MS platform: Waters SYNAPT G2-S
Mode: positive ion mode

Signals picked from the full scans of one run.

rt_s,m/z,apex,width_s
186,118.066,8.6e3,4
188,273.076,1.2e4,4
189,297.144,5.3e4,4
191,255.065,1.3e5,16
192,335.022,1.9e4,16
192,277.047,1.0e4,17
193,372.238,1.7e4,5
194,238.144,8.9e3,5
196,287.055,8.6e3,5
202,239.139,1.2e4,4
210,216.139,3.3e4,5
210,150.092,1.0e4,5
213,245.096,2.9e4,5
214,312.126,8.5e3,4
214,334.108,8.4e3,4
215,175.148,9.7e3,4
215,519.113,9.4e3,4
215,409.183,9.0e3,4
224,303.131,1.2e4,4
225,270.170,8.7e4,5
225,252.160,5.6e4,5
225,292.152,4.5e4,5
225,177.128,1.5e4,5
226,210.110,8.6e3,5
229,234.149,1.8e4,5
244,397.183,2.0e4,5
244,195.138,1.5e4,5
270,255.065,9.5e4,5
270,277.047,9.8e3,5
282,445.112,1.1e4,5
321,251.162,4.6e4,4
327,259.097,1.5e4,4
328,489.102,1.8e4,3
328,313.070,1.1e4,4
329,298.201,1.4e4,4
330,271.060,4.1e4,16
331,705.381,3.5e4,6
332,374.253,2.6e4,5
337,351.017,2.0e4,16
346,398.253,1.8e4,4
349,270.170,1.5e4,3
349,1173.642,1.4e4,5
349,1104.663,1.4e4,4
349,1043.347,1.3e4,4
349,1043.406,1.2e4,4
349,1043.516,1.1e4,6
349,1043.236,9.3e3,7
350,1097.664,1.8e5,4
350,1097.723,1.7e5,4
350,1097.781,1.7e5,4
350,1097.605,1.7e5,4
350,1166.267,1.6e5,4
350,1166.204,1.6e5,4
350,1036.738,1.6e5,4
350,1166.330,1.6e5,4
350,1166.142,1.5e5,3
350,1036.793,1.5e5,4
350,1097.840,1.5e5,4
350,1036.682,1.5e5,5
350,1166.393,1.4e5,3
350,1097.900,1.4e5,4
350,1097.546,1.3e5,4
350,1036.627,1.2e5,4
350,1166.079,1.2e5,5
350,982.279,1.1e5,4
350,982.331,1.0e5,4
350,1097.958,1.0e5,4
350,982.225,1.0e5,4
350,982.174,1.0e5,4
350,1097.487,9.9e4,4
350,1037.017,9.8e4,4
350,982.384,9.3e4,4
350,1036.571,9.1e4,4
350,1166.016,8.9e4,3
350,982.121,8.1e4,4
350,1098.016,8.0e4,4
350,982.436,7.7e4,4
350,1097.428,7.6e4,4
350,1037.072,7.0e4,4
350,1166.580,6.7e4,4
350,1165.953,6.1e4,4
350,982.490,6.0e4,4
350,1036.516,6.0e4,4
350,982.068,5.9e4,4
350,1037.128,5.8e4,6
350,1098.076,5.6e4,4
350,933.164,5.6e4,4
350,933.264,5.4e4,4
350,933.215,5.3e4,4
350,1166.642,5.2e4,4
350,933.115,5.1e4,4
350,933.314,5.1e4,4
350,982.543,4.5e4,4
350,1036.460,4.4e4,4
350,1098.135,4.0e4,5
350,1097.371,4.0e4,4
350,933.364,3.9e4,5
350,933.065,3.9e4,5
350,982.015,3.9e4,4
350,410.180,3.8e4,3
350,1165.891,3.8e4,4
350,1166.706,3.5e4,4
350,933.416,2.9e4,4
350,1097.309,2.8e4,4
350,982.593,2.8e4,5
350,981.963,2.6e4,4
350,932.964,2.5e4,4
350,982.647,2.4e4,4
350,1165.828,2.4e4,4
350,888.776,2.1e4,4
350,888.872,2.0e4,5
350,1168.705,2.0e4,8
350,1168.582,1.9e4,8
350,888.823,1.9e4,4
350,888.969,1.9e4,4
350,888.681,1.7e4,4
350,982.702,1.6e4,9
350,933.515,1.5e4,12
350,1096.657,1.4e4,6
350,981.910,1.3e4,6
350,932.915,1.3e4,4
350,1168.388,1.3e4,6
350,1035.795,1.3e4,4
350,1168.451,1.3e4,4
350,1035.683,1.2e4,5
350,933.565,1.2e4,8
350,984.119,1.1e4,5
350,981.859,1.1e4,4
350,889.062,1.1e4,4
350,1103.545,1.1e4,8
350,1035.743,9.9e3,4
351,1100.189,3.1e4,9
351,1100.014,2.1e4,5
351,1099.957,1.8e4,5
351,1038.794,1.8e4,10
351,888.728,1.8e4,5
351,984.332,1.3e4,9
351,982.752,1.2e4,9
351,1038.516,1.2e4,9
351,1099.718,1.2e4,10
351,1037.352,1.1e4,9
351,984.170,1.1e4,10
351,1035.851,1.1e4,6
351,984.381,1.1e4,8
351,1108.139,9.0e3,10
351,933.614,9.0e3,8
351,1107.251,8.5e3,10
352,1040.293,1.3e5,7
352,1170.138,1.2e5,12
352,1170.204,1.2e5,12
352,1101.369,1.1e5,8
352,1040.238,1.1e5,7
352,1101.311,1.1e5,8
352,1101.251,9.6e4,9
352,1170.079,9.0e4,8
352,985.489,7.8e4,8
352,1040.071,7.3e4,8
352,1101.193,6.5e4,8
352,985.436,6.4e4,7
352,985.383,5.3e4,7
352,1040.016,4.7e4,11
352,891.824,2.8e4,6
352,985.279,2.8e4,7
352,1039.069,2.4e4,8
352,891.918,1.9e4,8
352,984.436,1.8e4,9
352,1039.015,1.7e4,8
352,891.680,1.7e4,6
352,935.363,1.5e4,7
352,984.225,1.3e4,6
352,1097.252,1.3e4,6
352,1099.663,1.2e4,10
352,984.275,1.1e4,9
352,1038.575,9.4e3,8
352,935.214,8.4e3,6
353,1101.485,1.5e5,13
353,1101.427,1.1e5,13
353,1170.267,9.5e4,9
353,985.594,9.1e4,7
353,985.647,9.0e4,7
353,985.541,8.6e4,7
353,985.699,8.0e4,7
353,936.414,5.3e4,7
353,936.365,5.1e4,7
353,1101.134,5.1e4,8
353,936.314,4.8e4,7
353,936.514,4.6e4,8
353,936.464,4.4e4,7
353,1169.891,4.2e4,8
353,1101.073,4.2e4,14
353,1101.015,4.1e4,14
353,984.645,4.1e4,9
353,985.331,3.8e4,7
353,1169.827,3.1e4,7
353,985.225,2.4e4,7
353,935.464,2.4e4,8
353,891.776,2.0e4,7
353,984.488,2.0e4,7
353,891.871,1.9e4,10
353,935.415,1.9e4,7
